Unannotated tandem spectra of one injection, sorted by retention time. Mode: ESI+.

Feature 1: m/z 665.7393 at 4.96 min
136.0793 (100.0)
622.0449 (70.6)
249.1657 (65.7)
86.0996 (59.8)
231.1768 (58.3)
258.1158 (46.6)
405.2255 (44.7)
277.1625 (40.0)
292.1365 (35.4)
534.2723 (29.8)
169.1383 (28.9)
183.1540 (27.7)
101.0742 (26.7)
197.1339 (26.0)
230.1207 (24.5)
211.1490 (22.1)
70.0680 (19.3)
421.1872 (18.3)

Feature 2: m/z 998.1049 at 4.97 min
998.1041 (100.0)
534.2701 (57.6)
405.2237 (57.5)
258.1157 (35.5)
441.3187 (31.2)
249.1671 (24.9)
277.1614 (21.3)
730.9708 (17.6)
535.2729 (16.5)
421.1830 (16.2)
843.4805 (15.7)
101.0740 (14.8)
406.2258 (13.4)
211.1494 (13.4)
292.1378 (13.2)
882.5162 (13.0)
231.1771 (12.8)
136.0802 (12.7)

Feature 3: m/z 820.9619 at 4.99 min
341.1917 (100.0)
251.1573 (55.1)
244.1364 (46.9)
364.2449 (37.6)
342.1940 (17.3)
120.0833 (15.0)
223.1619 (10.0)
234.1306 (9.4)
166.0655 (9.4)
292.1374 (9.1)
245.1379 (8.9)
365.2491 (8.2)
147.0794 (7.9)
252.1592 (7.8)
211.1494 (7.4)
395.2415 (6.9)
296.1679 (6.7)
278.1576 (6.4)

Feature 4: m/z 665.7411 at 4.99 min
622.0475 (100.0)
136.0792 (20.9)
249.1672 (20.4)
231.1766 (15.8)
86.0997 (15.7)
623.0472 (13.4)
405.2248 (12.5)
277.1635 (12.5)
292.1346 (12.4)
169.1402 (11.2)
251.1584 (10.3)
258.1181 (9.5)
534.2738 (7.7)
364.2458 (7.0)
342.1952 (6.8)
230.1172 (6.7)
183.1546 (6.6)
146.0828 (6.2)

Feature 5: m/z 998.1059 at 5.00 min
314.1797 (100.0)
998.1044 (60.6)
405.2249 (52.8)
258.1159 (50.5)
534.2718 (38.0)
231.1039 (34.1)
217.1218 (28.5)
203.1080 (26.3)
341.1961 (23.4)
249.1669 (22.3)
441.3222 (22.3)
315.1836 (18.8)
101.0734 (18.7)
136.0797 (16.6)
843.4869 (16.6)
211.1524 (15.3)
197.1313 (14.7)
231.1774 (14.6)

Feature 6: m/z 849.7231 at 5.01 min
341.1916 (100.0)
245.1203 (45.8)
244.1359 (43.0)
365.2038 (37.6)
478.2918 (19.4)
342.1946 (16.5)
120.0844 (12.5)
366.2123 (7.2)
296.1698 (6.9)
395.2426 (6.7)
246.1227 (6.6)
147.0788 (6.5)
251.1575 (6.2)
489.2457 (6.2)
278.1565 (6.0)
110.0751 (5.8)
526.2870 (5.6)
479.2977 (5.2)

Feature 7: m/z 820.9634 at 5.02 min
341.1926 (100.0)
251.1579 (53.4)
244.1366 (50.6)
364.2455 (39.0)
342.1956 (19.3)
120.0838 (15.3)
234.1305 (11.1)
292.1382 (10.2)
223.1616 (9.5)
365.2489 (8.8)
166.0658 (8.8)
395.2407 (8.3)
183.1539 (7.7)
211.1508 (7.7)
245.1385 (7.5)
278.1582 (7.3)
252.1593 (6.7)
147.0802 (6.7)

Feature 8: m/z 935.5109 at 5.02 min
341.1924 (100.0)
244.1361 (31.7)
342.1952 (19.3)
120.0845 (7.4)
395.2420 (6.9)
821.4374 (6.1)
526.2848 (5.7)
708.3515 (5.1)
488.2662 (5.0)
245.1385 (4.8)
296.1700 (4.3)
909.1687 (3.6)
822.4427 (3.3)
147.0812 (3.2)
367.2440 (3.2)

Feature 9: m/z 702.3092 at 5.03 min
201.1337 (100.0)
157.1058 (57.0)
183.1234 (43.4)
485.1897 (33.8)
521.2097 (31.1)
503.1989 (29.3)
267.0485 (28.0)
139.0442 (27.3)
467.1768 (26.0)
243.1469 (24.5)
243.0506 (23.8)
131.0889 (22.3)
173.1390 (22.3)
159.1203 (21.0)
311.1742 (20.8)
253.1297 (20.4)
145.1051 (18.8)
202.1364 (18.0)

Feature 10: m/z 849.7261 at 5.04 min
341.1924 (100.0)
244.1369 (41.8)
365.2052 (32.2)
342.1962 (17.8)
478.2950 (15.0)
120.0838 (11.3)
245.1293 (9.7)
251.1588 (8.5)
395.2418 (7.6)
147.0798 (6.9)
278.1580 (6.2)
366.2071 (5.9)
110.0749 (5.9)
296.1670 (5.8)
526.2848 (5.5)
479.2924 (4.9)
347.1894 (4.8)
367.2454 (4.1)

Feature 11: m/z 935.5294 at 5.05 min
341.1989 (100.0)
244.1415 (35.4)
342.2020 (19.0)
120.0861 (7.9)
395.2498 (6.8)
526.2947 (6.3)
821.4581 (5.8)
708.3641 (5.2)
488.2743 (5.0)
245.1437 (4.9)
296.1753 (4.8)
147.0833 (4.6)
278.1631 (4.1)
367.2526 (3.8)
458.2104 (3.4)
822.4589 (3.2)

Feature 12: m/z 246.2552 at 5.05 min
246.2547 (100.0)
228.2440 (30.8)
106.0921 (14.8)
88.0807 (12.9)
70.0696 (7.5)
202.2248 (5.2)
102.0960 (5.0)
184.2113 (3.1)
188.0815 (3.0)
229.2446 (2.9)
216.1137 (2.8)

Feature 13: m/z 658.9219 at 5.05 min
251.1626 (100.0)
364.2518 (86.6)
292.1433 (69.7)
188.0799 (64.1)
574.3996 (57.6)
205.1073 (53.9)
211.1546 (38.1)
376.2177 (26.3)
421.3010 (22.3)
183.1583 (21.9)
575.4016 (21.2)
365.2556 (20.1)
324.2434 (19.5)
336.2322 (19.3)
159.1000 (18.0)
402.1973 (17.0)
234.1362 (15.6)
223.1663 (15.1)

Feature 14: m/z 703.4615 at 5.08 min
231.1851 (100.0)
136.0839 (98.5)
292.1481 (88.5)
227.1904 (84.2)
199.1931 (83.3)
86.1025 (71.4)
647.3817 (60.5)
421.2002 (55.7)
258.1247 (33.6)
390.2649 (30.8)
181.1094 (28.9)
518.3318 (28.3)
169.1447 (25.1)
183.1606 (24.8)
534.2895 (21.7)
648.3844 (21.7)
405.2412 (20.8)
197.1404 (18.2)

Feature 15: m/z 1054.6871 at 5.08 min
1054.6875 (100.0)
647.3820 (55.0)
421.1997 (28.0)
292.1486 (27.3)
227.1904 (26.3)
441.3364 (24.5)
518.3314 (19.2)
648.3846 (18.3)
136.0842 (16.4)
534.2911 (14.7)
390.2648 (14.6)
199.1936 (13.4)
939.5988 (12.9)
956.6066 (12.5)
939.0986 (12.2)
258.1245 (12.1)
619.3853 (11.1)
996.1464 (10.6)

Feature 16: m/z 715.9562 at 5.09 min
365.2169 (100.0)
478.3086 (81.8)
292.1478 (78.9)
688.4579 (61.0)
205.1098 (55.7)
188.0821 (50.7)
393.2631 (36.2)
479.3121 (26.9)
402.2039 (25.0)
211.1587 (24.7)
689.4609 (24.2)
366.2192 (22.9)
393.7649 (21.6)
159.1021 (19.0)
347.2031 (17.8)
420.2167 (16.9)
251.1665 (16.7)
242.1635 (16.4)

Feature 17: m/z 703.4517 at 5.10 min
136.0820 (100.0)
292.1440 (79.6)
227.1870 (76.7)
231.1817 (76.5)
199.1907 (74.6)
86.1012 (72.8)
421.1928 (49.0)
647.3723 (39.5)
181.1064 (37.5)
258.1216 (32.0)
169.1422 (27.6)
183.1588 (23.0)
390.2570 (20.4)
518.3263 (19.2)
70.0698 (18.6)
211.1547 (18.1)
197.1386 (17.7)
534.2836 (17.0)

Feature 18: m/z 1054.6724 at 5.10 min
1054.6720 (100.0)
647.3718 (69.7)
292.1435 (42.8)
421.1930 (38.8)
227.1865 (38.1)
441.3296 (34.4)
518.3237 (27.4)
136.0822 (25.6)
648.3753 (23.7)
390.2594 (21.8)
199.1906 (20.9)
534.2834 (18.4)
258.1212 (18.0)
956.5939 (15.0)
619.3744 (14.2)
939.5855 (13.8)
939.0827 (12.7)
405.2341 (12.4)

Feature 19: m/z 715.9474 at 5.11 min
365.2116 (100.0)
478.3025 (85.5)
292.1440 (71.1)
205.1071 (60.9)
688.4487 (57.0)
188.0799 (43.7)
393.2578 (38.7)
402.1982 (24.9)
689.4502 (22.5)
211.1557 (22.2)
183.1603 (21.8)
201.1369 (21.2)
366.2144 (20.5)
242.1627 (20.4)
479.3030 (18.3)
450.3026 (18.0)
347.2001 (18.0)
159.1001 (17.9)

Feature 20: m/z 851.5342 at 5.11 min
437.2256 (100.0)
409.2292 (54.7)
169.1421 (51.3)
338.1518 (50.6)
231.1817 (50.5)
550.3154 (39.9)
441.3300 (39.4)
211.1549 (27.0)
183.1583 (23.4)
438.2287 (23.4)
607.3392 (18.3)
630.8716 (16.2)
324.2447 (16.0)
679.4012 (13.1)
735.9444 (12.8)
410.2326 (12.5)
736.4465 (12.2)
711.4294 (12.2)

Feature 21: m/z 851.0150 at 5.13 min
437.2163 (100.0)
409.2205 (57.3)
169.1385 (52.6)
231.1770 (52.0)
338.1449 (50.7)
441.3202 (37.9)
550.3030 (37.9)
211.1508 (27.5)
183.1548 (25.4)
438.2195 (24.9)
607.3267 (17.1)
324.2383 (16.0)
86.0993 (14.1)
630.8580 (13.7)
410.2243 (13.5)
197.1342 (13.0)
711.4157 (12.2)
735.9298 (12.0)

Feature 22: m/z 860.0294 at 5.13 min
437.2159 (100.0)
231.1773 (63.6)
338.1445 (52.0)
409.2197 (49.2)
169.1384 (46.7)
441.3203 (44.8)
550.3038 (41.0)
211.1499 (27.3)
438.2189 (24.5)
183.1540 (19.9)
735.9298 (19.4)
607.3267 (17.8)
324.2375 (17.1)
630.8597 (16.6)
736.4321 (13.8)
812.4664 (13.5)
792.4743 (13.0)
442.3219 (12.4)

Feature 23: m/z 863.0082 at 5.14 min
863.0084 (100.0)
437.2159 (51.5)
231.1770 (32.2)
338.1437 (28.4)
409.2195 (26.9)
169.1389 (26.6)
441.3200 (20.9)
550.3036 (19.8)
211.1509 (14.6)
183.1543 (12.8)
438.2191 (12.6)
324.2387 (9.4)
86.0996 (8.2)
812.4663 (8.0)
551.3058 (8.0)
607.3252 (7.9)
410.2236 (7.5)
736.4295 (7.2)

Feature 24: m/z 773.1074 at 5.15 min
200.1427 (100.0)
583.3348 (76.2)
227.1065 (62.4)
455.2724 (37.9)
475.2296 (37.1)
228.1377 (35.5)
638.3629 (33.4)
342.1859 (29.1)
584.3366 (27.6)
249.1308 (27.5)
150.0607 (25.4)
326.1769 (23.8)
199.1113 (21.5)
245.1329 (17.2)
467.2833 (17.0)
472.2982 (17.0)
639.3625 (14.3)
620.3508 (14.1)

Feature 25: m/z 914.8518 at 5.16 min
475.2307 (100.0)
583.3340 (95.0)
653.3734 (81.6)
227.1066 (70.8)
453.2538 (53.5)
326.1769 (46.9)
340.1674 (39.3)
584.3374 (32.9)
455.2744 (32.4)
638.3615 (31.8)
654.3743 (31.6)
635.3632 (26.0)
342.1874 (24.1)
249.1312 (24.1)
476.2348 (22.6)
908.5054 (19.3)
199.1120 (18.3)
296.2024 (17.5)

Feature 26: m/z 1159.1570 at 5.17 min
475.2305 (100.0)
1057.5570 (56.2)
583.3337 (36.3)
326.1767 (33.4)
227.1062 (33.3)
1058.5599 (32.3)
476.2331 (25.2)
1059.5594 (13.4)
1032.6239 (12.8)
603.2918 (11.8)
865.4939 (11.8)
638.3610 (11.0)
584.3365 (11.0)
455.2738 (10.0)
908.5007 (8.4)
809.4310 (7.3)
477.2328 (7.0)
249.1314 (7.0)

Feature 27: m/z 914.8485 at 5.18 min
475.2302 (100.0)
583.3325 (99.5)
653.3710 (89.3)
227.1063 (76.9)
453.2522 (62.9)
326.1761 (50.1)
340.1675 (47.9)
638.3580 (39.6)
455.2727 (38.8)
342.1858 (28.0)
249.1306 (27.7)
584.3339 (27.6)
199.1113 (26.8)
654.3759 (26.7)
635.3609 (26.0)
476.2319 (23.3)
296.2015 (22.1)
197.1306 (20.4)

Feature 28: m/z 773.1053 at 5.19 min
200.1423 (100.0)
583.3322 (77.6)
227.1066 (60.0)
638.3592 (39.1)
475.2306 (37.5)
455.2700 (36.8)
326.1742 (35.8)
584.3351 (32.4)
228.1375 (32.0)
150.0610 (28.4)
249.1299 (25.5)
342.1860 (24.7)
199.1098 (19.0)
620.3489 (16.5)
183.1168 (14.1)
427.2753 (13.8)
537.3077 (13.5)
467.2796 (12.6)

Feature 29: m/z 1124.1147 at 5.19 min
583.3318 (100.0)
475.2290 (98.5)
227.1059 (52.8)
326.1758 (43.5)
638.3604 (38.5)
1057.5547 (38.0)
584.3364 (31.3)
455.2713 (27.1)
476.2319 (26.7)
1058.5579 (22.9)
342.1870 (20.3)
249.1302 (19.0)
296.2009 (18.2)
537.3105 (15.8)
1032.6228 (15.5)
728.4042 (15.4)
199.1102 (15.3)
472.2981 (15.2)

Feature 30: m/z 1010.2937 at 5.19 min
640.3740 (100.0)
392.1989 (59.2)
323.1761 (40.5)
491.2684 (36.1)
410.2088 (36.0)
641.3792 (35.8)
120.0824 (19.5)
526.2751 (18.9)
821.4281 (16.7)
395.2336 (16.3)
543.3213 (15.5)
708.3380 (15.2)
187.1106 (14.3)
673.3458 (14.2)
909.1521 (13.0)
393.2029 (12.1)
295.1454 (11.9)
212.1424 (11.3)

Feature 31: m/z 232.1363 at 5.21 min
204.1045 (100.0)
189.0806 (33.5)
232.1359 (16.7)
175.1011 (16.7)
176.1089 (12.5)
161.0852 (8.6)
205.1069 (8.5)
162.0932 (6.5)
135.1061 (5.9)
158.0980 (5.1)
146.0966 (4.7)
174.0937 (4.4)
134.0975 (4.2)
203.0957 (4.0)
160.0768 (3.4)
190.0850 (3.2)
217.1119 (3.0)

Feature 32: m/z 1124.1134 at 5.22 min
475.2297 (100.0)
583.3315 (94.1)
227.1064 (52.2)
326.1769 (39.4)
638.3560 (35.7)
455.2705 (35.4)
1057.5502 (33.5)
584.3354 (28.2)
476.2317 (23.8)
296.2009 (21.7)
249.1311 (20.6)
199.1100 (18.2)
342.1878 (16.4)
1058.5554 (16.1)
340.1655 (15.2)
197.1322 (15.0)
639.3574 (14.4)
728.4002 (13.9)

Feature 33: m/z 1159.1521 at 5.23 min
475.2287 (100.0)
1057.5491 (58.8)
227.1063 (39.6)
326.1753 (38.0)
583.3301 (37.1)
1058.5552 (34.0)
476.2322 (23.5)
638.3561 (17.2)
584.3319 (16.0)
1032.6234 (15.2)
865.4893 (14.3)
1059.5524 (12.9)
603.2874 (11.3)
342.1876 (11.2)
455.2716 (10.5)
908.4970 (10.1)
1033.6228 (9.8)
477.2300 (8.8)

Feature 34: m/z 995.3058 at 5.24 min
475.2287 (100.0)
583.3328 (99.8)
227.1063 (74.5)
326.1761 (51.9)
638.3586 (38.5)
455.2716 (35.3)
213.1630 (31.3)
584.3369 (30.5)
249.1307 (29.4)
476.2325 (27.0)
945.0264 (25.6)
342.1865 (25.5)
944.5217 (24.9)
296.2006 (23.9)
136.0778 (23.6)
620.3497 (22.4)
908.5023 (21.0)
197.1303 (20.6)

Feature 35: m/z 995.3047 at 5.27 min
583.3323 (100.0)
475.2290 (80.0)
227.1056 (61.3)
326.1767 (47.8)
638.3594 (41.3)
455.2735 (39.5)
213.1627 (37.7)
342.1848 (29.8)
584.3345 (28.1)
249.1309 (26.1)
944.5201 (24.6)
197.1318 (23.7)
296.2014 (23.4)
199.1101 (23.1)
537.3106 (22.4)
409.2515 (22.1)
945.0208 (21.5)
908.5063 (19.5)

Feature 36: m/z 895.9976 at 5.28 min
251.1538 (100.0)
364.2398 (99.9)
640.3752 (56.8)
392.1995 (53.3)
323.1763 (36.0)
410.2097 (30.7)
120.0827 (25.4)
641.3773 (23.8)
491.2676 (22.6)
365.2426 (17.9)
295.1444 (17.7)
223.1592 (16.9)
166.0631 (15.9)
393.2010 (13.4)
526.2769 (13.3)
187.1116 (12.9)
395.2367 (12.9)
888.1711 (12.8)

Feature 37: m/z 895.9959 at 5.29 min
251.1533 (100.0)
364.2394 (86.6)
392.1983 (48.6)
640.3745 (46.9)
120.0828 (29.8)
323.1758 (28.9)
410.2074 (26.8)
491.2701 (21.0)
365.2440 (18.1)
641.3777 (17.1)
252.1552 (17.0)
526.2786 (16.0)
295.1440 (15.9)
223.1582 (15.3)
166.0634 (14.3)
395.2348 (14.0)
187.1088 (13.1)
234.1269 (12.4)

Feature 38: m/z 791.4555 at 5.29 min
227.1058 (100.0)
491.2556 (64.1)
326.1745 (42.1)
492.2586 (20.8)
199.1100 (20.1)
298.1815 (16.5)
265.1581 (16.0)
776.4893 (15.7)
245.1315 (13.4)
217.1362 (12.7)
471.2343 (11.6)
659.3807 (11.6)
327.1778 (11.5)
228.1091 (10.3)
166.0888 (9.8)
120.0822 (9.6)
472.7959 (9.4)
473.2980 (9.4)

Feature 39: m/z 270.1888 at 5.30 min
176.1458 (100.0)
162.1301 (11.7)
146.0991 (11.3)
161.1217 (10.2)
177.1507 (8.8)
148.1118 (6.3)

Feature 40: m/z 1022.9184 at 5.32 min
536.7889 (100.0)
480.2508 (88.7)
136.0770 (88.0)
803.4172 (78.3)
593.3341 (74.7)
231.1730 (73.2)
803.9199 (71.2)
406.7118 (69.1)
730.9681 (65.8)
537.2950 (64.8)
441.3118 (63.0)
251.1547 (61.4)
169.1368 (57.6)
258.1102 (57.4)
86.0988 (56.8)
731.4606 (56.6)
421.1772 (54.6)
120.0822 (53.5)

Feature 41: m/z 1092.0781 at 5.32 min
341.1868 (100.0)
244.1327 (24.0)
342.1902 (16.1)
640.3749 (8.1)
413.2098 (7.4)
526.2819 (6.7)
395.1990 (6.7)
120.0826 (5.9)
323.1744 (4.7)
395.2302 (4.7)
367.2402 (4.3)
488.2556 (4.3)
245.1331 (4.0)
673.3481 (3.9)
187.1476 (3.7)
147.0785 (3.5)
508.2781 (3.5)
296.1635 (3.4)

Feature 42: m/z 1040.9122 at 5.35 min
136.0768 (100.0)
441.3140 (89.5)
231.1724 (82.3)
292.1336 (80.1)
730.9621 (77.5)
731.4634 (72.8)
197.1308 (65.9)
421.1780 (61.6)
169.1361 (58.3)
258.1124 (57.8)
909.4632 (44.8)
86.0976 (37.5)
310.2149 (37.0)
1022.5502 (36.1)
211.1477 (34.9)
367.2401 (31.2)
615.8748 (29.3)
830.4108 (29.0)

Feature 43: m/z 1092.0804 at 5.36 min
341.1876 (100.0)
244.1336 (23.4)
342.1897 (14.8)
413.2076 (7.4)
526.2802 (6.9)
120.0827 (6.1)
395.2015 (5.8)
640.3720 (5.6)
508.2831 (4.9)
395.2361 (4.8)
245.1354 (4.7)
296.1637 (4.4)
323.1750 (4.1)
673.3460 (3.9)
488.2542 (3.5)
367.2385 (3.1)

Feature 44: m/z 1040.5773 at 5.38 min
136.0773 (100.0)
441.3121 (92.3)
231.1742 (82.4)
731.4614 (76.9)
197.1322 (74.9)
730.9637 (70.2)
258.1123 (69.9)
292.1328 (68.6)
421.1779 (67.5)
169.1357 (57.8)
310.2154 (51.3)
909.4681 (44.0)
615.8804 (43.4)
86.0993 (38.4)
619.8230 (37.7)
1022.5506 (36.5)
731.9637 (34.6)
211.1479 (33.3)

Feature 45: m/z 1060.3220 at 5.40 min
392.1994 (100.0)
491.2677 (75.8)
323.1765 (69.1)
410.2106 (60.3)
840.4959 (53.2)
219.1370 (51.1)
120.0839 (41.1)
622.3638 (35.4)
201.1258 (35.3)
583.3305 (31.4)
411.2176 (30.4)
509.2814 (30.0)
332.2239 (29.8)
475.2294 (28.3)
492.2720 (27.6)
821.4230 (26.4)
673.3472 (24.2)
841.4946 (23.9)

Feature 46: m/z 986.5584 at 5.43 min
136.0772 (100.0)
231.1745 (83.0)
441.3140 (72.8)
292.1335 (70.7)
731.4614 (66.5)
169.1357 (59.0)
730.9616 (58.7)
197.1313 (57.3)
538.7977 (53.1)
421.1796 (52.5)
258.1104 (47.9)
86.0986 (42.3)
748.8764 (39.8)
310.2191 (39.1)
615.8810 (35.7)
909.4658 (31.5)
749.8824 (31.3)
616.3792 (29.3)

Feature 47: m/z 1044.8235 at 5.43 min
475.2296 (100.0)
411.2302 (95.2)
583.3307 (79.5)
227.1042 (55.2)
383.2350 (52.0)
574.2947 (45.2)
326.1770 (41.3)
1032.6200 (41.3)
340.1632 (31.4)
455.2716 (30.8)
584.3311 (29.8)
638.3630 (24.6)
453.2523 (24.1)
412.2311 (24.0)
249.1294 (23.4)
476.2342 (22.0)
908.5060 (21.5)
342.1840 (21.5)

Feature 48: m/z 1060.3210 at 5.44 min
392.1981 (100.0)
323.1749 (72.4)
491.2697 (67.0)
410.2106 (60.9)
840.4910 (60.0)
219.1360 (41.1)
821.4272 (32.3)
509.2819 (32.3)
622.3666 (31.1)
708.3453 (29.6)
841.4950 (28.2)
411.2247 (28.1)
201.1230 (26.0)
120.0823 (26.0)
295.1436 (25.4)
393.2001 (25.2)
673.3503 (23.7)
395.2364 (23.5)

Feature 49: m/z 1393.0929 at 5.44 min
475.2283 (100.0)
583.3301 (52.9)
1057.5499 (42.0)
1032.6202 (31.0)
326.1752 (30.3)
227.1056 (26.6)
1058.5535 (22.9)
638.3596 (22.6)
476.2313 (22.3)
411.2302 (20.6)
584.3344 (19.0)
574.2943 (12.9)
1033.6261 (12.2)
1043.5543 (11.5)
455.2724 (10.5)
1044.0515 (10.1)
1059.5591 (9.4)
603.2871 (9.2)

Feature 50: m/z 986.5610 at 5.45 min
475.2290 (100.0)
583.3295 (73.1)
227.1056 (61.7)
326.1770 (52.8)
136.0773 (51.2)
340.1699 (43.0)
453.2538 (31.5)
638.3584 (31.2)
584.3343 (30.1)
455.2720 (27.4)
169.1345 (25.4)
197.1317 (25.3)
620.3469 (23.8)
249.1307 (23.2)
231.1737 (22.9)
342.1871 (21.1)
933.5500 (20.9)
86.0982 (20.2)

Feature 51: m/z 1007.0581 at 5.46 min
475.2292 (100.0)
583.3331 (84.8)
227.1064 (59.2)
300.1964 (43.8)
340.1644 (43.6)
326.1757 (43.4)
638.3599 (34.7)
453.2532 (33.2)
584.3351 (31.9)
476.2328 (29.7)
201.1261 (28.3)
249.1313 (26.9)
455.2704 (26.0)
933.5492 (23.9)
968.5361 (23.1)
463.2625 (20.3)
809.4279 (18.9)
342.1851 (18.7)

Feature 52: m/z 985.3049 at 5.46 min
475.2263 (100.0)
583.3317 (80.1)
227.1056 (59.2)
340.1664 (53.1)
136.0769 (41.8)
326.1757 (39.8)
638.3580 (39.7)
584.3333 (37.0)
453.2495 (35.9)
455.2726 (32.8)
226.1226 (32.0)
620.3470 (30.6)
249.1319 (28.4)
197.1301 (27.8)
933.5547 (26.1)
908.5029 (24.9)
169.1357 (24.5)
342.1832 (24.4)

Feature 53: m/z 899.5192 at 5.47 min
251.1532 (100.0)
364.2393 (67.4)
392.1978 (41.9)
640.3757 (37.5)
120.0825 (26.8)
323.1751 (26.6)
410.2091 (20.5)
365.2414 (20.3)
252.1555 (19.5)
641.3749 (19.1)
234.1268 (16.1)
166.0624 (16.0)
223.1589 (15.7)
395.2327 (13.0)
491.2681 (12.2)
159.1147 (12.1)
393.2025 (12.1)
226.1221 (11.8)

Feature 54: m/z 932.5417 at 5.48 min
914.5292 (100.0)
231.1735 (96.8)
136.0774 (95.9)
801.4423 (72.6)
667.8538 (68.5)
169.1358 (64.6)
441.3138 (54.4)
668.3552 (53.3)
197.1312 (53.2)
915.5325 (53.0)
730.9628 (50.2)
688.3580 (49.0)
292.1332 (48.7)
258.1122 (46.9)
731.4644 (44.1)
541.2879 (42.8)
211.1469 (40.3)
615.8798 (39.6)

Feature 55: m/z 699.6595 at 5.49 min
136.0773 (100.0)
169.1359 (41.6)
231.1738 (37.3)
339.2089 (30.5)
86.0977 (30.0)
688.3563 (27.8)
541.2880 (27.5)
197.1313 (26.2)
292.1334 (26.0)
410.2490 (25.2)
510.8115 (24.9)
183.1516 (20.9)
670.4012 (19.3)
470.2490 (17.4)
211.1483 (16.7)
557.3162 (16.3)
559.3378 (15.3)
181.1011 (14.4)

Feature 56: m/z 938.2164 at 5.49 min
231.1741 (100.0)
136.0776 (62.5)
914.5324 (61.6)
441.3133 (51.9)
169.1359 (48.2)
342.1896 (46.9)
667.8535 (46.1)
541.2891 (43.9)
730.9626 (43.8)
801.4454 (43.7)
339.2072 (41.9)
211.1476 (40.7)
668.3542 (40.7)
470.2498 (39.9)
197.1311 (38.2)
183.1523 (38.0)
731.4645 (38.0)
292.1348 (36.2)

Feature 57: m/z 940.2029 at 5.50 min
940.2037 (100.0)
231.1739 (58.7)
914.5284 (39.6)
136.0775 (33.6)
667.8538 (30.3)
441.3139 (30.1)
342.1893 (29.8)
169.1361 (28.2)
339.2075 (27.8)
541.2885 (26.2)
197.1309 (24.5)
801.4442 (24.2)
470.2513 (23.2)
183.1516 (22.8)
211.1477 (22.5)
86.0982 (21.8)
668.3569 (21.7)
731.4626 (20.8)

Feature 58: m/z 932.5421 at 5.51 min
136.0775 (100.0)
914.5292 (98.3)
231.1737 (97.4)
801.4453 (72.0)
169.1362 (69.4)
667.8536 (63.1)
197.1311 (54.1)
292.1330 (52.1)
441.3135 (51.8)
688.3586 (51.8)
915.5323 (51.4)
668.3552 (48.7)
730.9626 (48.5)
541.2886 (47.5)
258.1122 (47.2)
211.1474 (41.8)
731.4642 (41.0)
86.0981 (39.3)

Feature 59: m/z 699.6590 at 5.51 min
136.0776 (100.0)
169.1370 (39.9)
86.0979 (34.6)
231.1746 (30.8)
339.2093 (29.2)
292.1327 (27.9)
410.2473 (27.7)
197.1304 (27.2)
258.1130 (21.9)
688.3564 (21.4)
541.2894 (20.1)
557.3186 (17.9)
470.2527 (17.6)
510.8117 (16.3)
183.1522 (16.1)
211.1475 (14.7)
70.0667 (13.6)
559.3373 (13.0)

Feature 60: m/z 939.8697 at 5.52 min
939.8693 (100.0)
231.1735 (64.0)
914.5275 (40.1)
136.0776 (38.2)
342.1917 (34.9)
169.1354 (33.0)
86.0982 (30.8)
441.3132 (30.3)
183.1520 (29.4)
801.4421 (28.5)
339.2075 (27.8)
667.8512 (27.7)
211.1477 (27.5)
541.2877 (27.0)
197.1314 (25.9)
292.1330 (24.9)
470.2499 (24.2)
730.9633 (24.0)

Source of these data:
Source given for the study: food metagenome
MS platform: maXis
Study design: Untargeted metabolomics of diverse complex food samples, including condiments, sauces, spices and sweeteners, extracted with ethanol. The study is a survey of food chemistry with no designed group comparison.
Preparation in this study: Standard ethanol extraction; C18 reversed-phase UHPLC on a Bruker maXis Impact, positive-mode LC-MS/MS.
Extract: ethanol
Method: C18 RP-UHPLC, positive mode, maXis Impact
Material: Philadelphia cream cheese
Project: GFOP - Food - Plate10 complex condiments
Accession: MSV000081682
